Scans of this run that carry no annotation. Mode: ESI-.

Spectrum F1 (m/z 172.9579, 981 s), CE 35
168.221 45
154.947 100
147.615 40
142.608 38
126.727 43
82.425 38
74.407 44
59.013 60
57.765 36

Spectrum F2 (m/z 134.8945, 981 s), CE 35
134.894 83
107.035 52
59.013 100
53.980 43

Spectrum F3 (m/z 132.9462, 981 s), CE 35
93.921 13
82.958 15
59.013 100
53.952 15

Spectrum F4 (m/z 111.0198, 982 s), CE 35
111.019 100
67.074 39
62.453 39
58.204 36

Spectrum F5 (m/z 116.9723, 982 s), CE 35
75.008 20
73.029 34
59.013 100

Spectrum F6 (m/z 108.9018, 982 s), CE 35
105.118 92
70.979 93
69.729 99
66.119 89
62.290 87
61.739 100
52.256 96

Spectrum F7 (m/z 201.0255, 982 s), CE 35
144.315 18
92.796 15
80.504 15
78.574 15
67.348 16
66.158 18
59.013 100

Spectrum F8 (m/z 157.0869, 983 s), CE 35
59.014 100

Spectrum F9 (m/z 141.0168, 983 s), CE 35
59.013 100

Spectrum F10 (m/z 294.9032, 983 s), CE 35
240.778 16
112.005 13
112.000 13
100.894 11
82.093 12
59.013 100

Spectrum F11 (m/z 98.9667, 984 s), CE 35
61.494 32
61.358 30
60.993 100
60.808 33
54.122 28
53.904 37

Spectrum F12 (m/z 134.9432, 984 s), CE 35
99.925 85
83.109 55
67.960 48
59.013 100

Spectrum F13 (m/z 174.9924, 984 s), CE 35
146.356 16
141.120 16
110.937 17
87.223 17
83.121 17
59.014 100
54.308 17
51.491 14
51.170 16
51.152 18
50.108 17

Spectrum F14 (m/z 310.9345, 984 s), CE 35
233.152 43
183.012 47
91.938 49
60.059 44
59.013 100

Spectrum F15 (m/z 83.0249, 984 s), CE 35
83.025 100
75.498 55

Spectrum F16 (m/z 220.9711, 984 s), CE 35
195.830 65
166.982 59
148.052 55
59.013 100

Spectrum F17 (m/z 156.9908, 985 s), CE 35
59.014 100

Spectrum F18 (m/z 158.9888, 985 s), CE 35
61.018 5
60.017 3
59.013 100

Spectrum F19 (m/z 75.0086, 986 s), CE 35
75.008 100
63.217 29
61.608 29

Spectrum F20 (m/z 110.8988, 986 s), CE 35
95.172 95
85.905 97
81.297 98
65.364 92
59.164 97
57.933 100
53.313 92
50.114 90

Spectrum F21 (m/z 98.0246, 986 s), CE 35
98.024 100
90.302 72
89.208 67
80.406 74
57.450 73
55.468 69
51.208 67

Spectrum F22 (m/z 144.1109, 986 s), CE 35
108.676 59
106.801 63
75.848 59
75.793 52
74.273 54
72.880 67
72.749 62
72.143 62
61.988 100
58.013 53

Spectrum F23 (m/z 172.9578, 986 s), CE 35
154.947 100
100.059 52
76.953 49
59.013 51
55.034 40

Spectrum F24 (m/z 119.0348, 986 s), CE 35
59.014 100

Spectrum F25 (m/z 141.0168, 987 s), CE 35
78.918 2
59.014 100

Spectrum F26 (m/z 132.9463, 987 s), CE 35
105.965 18
74.262 17
71.013 18
59.561 18
59.014 100
57.742 19
53.555 18
53.126 18
52.365 20
50.870 16

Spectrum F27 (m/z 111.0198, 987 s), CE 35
111.019 100
83.889 26
79.964 24
69.114 27
67.728 28
63.388 26
55.534 24
52.858 23
50.493 23

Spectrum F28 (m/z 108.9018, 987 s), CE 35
107.122 77
95.473 84
83.801 75
65.231 73
60.476 100
53.515 90
51.919 84

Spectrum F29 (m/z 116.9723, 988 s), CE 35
100.859 29
75.008 45
59.013 100

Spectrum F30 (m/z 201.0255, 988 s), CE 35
159.154 13
142.992 14
101.922 12
83.972 14
82.056 12
62.934 15
59.014 100

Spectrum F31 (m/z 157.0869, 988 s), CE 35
59.014 100

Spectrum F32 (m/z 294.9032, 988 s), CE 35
291.327 11
160.169 9
149.906 9
59.014 100

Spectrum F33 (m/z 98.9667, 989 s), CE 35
91.879 25
78.577 31
75.495 29
62.689 26
60.993 100
59.013 64
55.223 28
52.269 28

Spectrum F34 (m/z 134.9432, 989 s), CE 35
99.925 63
92.025 100
59.013 98

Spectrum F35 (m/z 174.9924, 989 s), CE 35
119.458 17
107.160 15
103.917 13
99.654 13
78.393 14
71.694 17
59.013 100
57.382 15
57.329 13
54.519 14
53.408 16

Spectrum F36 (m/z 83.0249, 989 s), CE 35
83.025 100
76.018 69
73.578 61
70.124 69
62.043 72
59.721 66
52.567 79

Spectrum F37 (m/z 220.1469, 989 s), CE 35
220.146 100
127.076 36
99.952 39
97.934 47
93.991 38
74.098 38
59.013 67
58.890 38

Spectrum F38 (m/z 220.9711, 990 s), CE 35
166.983 73
113.151 36
99.045 41
92.002 38
86.915 42
60.887 37
59.013 100

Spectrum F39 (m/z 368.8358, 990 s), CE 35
217.839 76
214.084 69
156.989 83
149.984 88
149.978 92
143.994 65
132.946 100
124.869 85
108.908 68
107.081 70
98.126 69
59.013 89
55.000 66

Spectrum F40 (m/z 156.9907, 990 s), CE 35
59.014 100

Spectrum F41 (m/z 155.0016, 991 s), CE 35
76.970 3
59.014 100

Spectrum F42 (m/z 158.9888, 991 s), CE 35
113.396 2
63.656 2
61.018 7
60.017 2
59.014 100

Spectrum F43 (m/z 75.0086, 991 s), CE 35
75.008 100
73.439 28
70.704 30
70.090 29
66.018 30
60.685 28

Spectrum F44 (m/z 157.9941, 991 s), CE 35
134.154 2
60.017 25
59.014 100

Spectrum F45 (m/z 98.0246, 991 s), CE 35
95.318 100
86.920 96
53.384 83
50.303 86

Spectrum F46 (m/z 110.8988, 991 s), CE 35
59.839 100
56.195 99
54.608 99
54.417 95
50.311 93

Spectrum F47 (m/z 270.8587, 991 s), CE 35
229.725 28
217.235 31
199.880 34
173.544 100
68.713 29
64.961 29
64.764 33
60.531 27
59.152 27
53.415 26
53.409 30

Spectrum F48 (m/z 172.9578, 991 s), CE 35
154.947 100
130.692 51
109.130 43
59.013 52

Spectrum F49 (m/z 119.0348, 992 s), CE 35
59.014 100

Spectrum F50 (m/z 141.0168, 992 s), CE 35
59.014 100

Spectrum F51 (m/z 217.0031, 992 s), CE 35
217.002 7
174.992 22
75.976 5
59.013 100

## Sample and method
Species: Vibrio cholerae
Acquired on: Thermo Fusion Orbitrap
Sample: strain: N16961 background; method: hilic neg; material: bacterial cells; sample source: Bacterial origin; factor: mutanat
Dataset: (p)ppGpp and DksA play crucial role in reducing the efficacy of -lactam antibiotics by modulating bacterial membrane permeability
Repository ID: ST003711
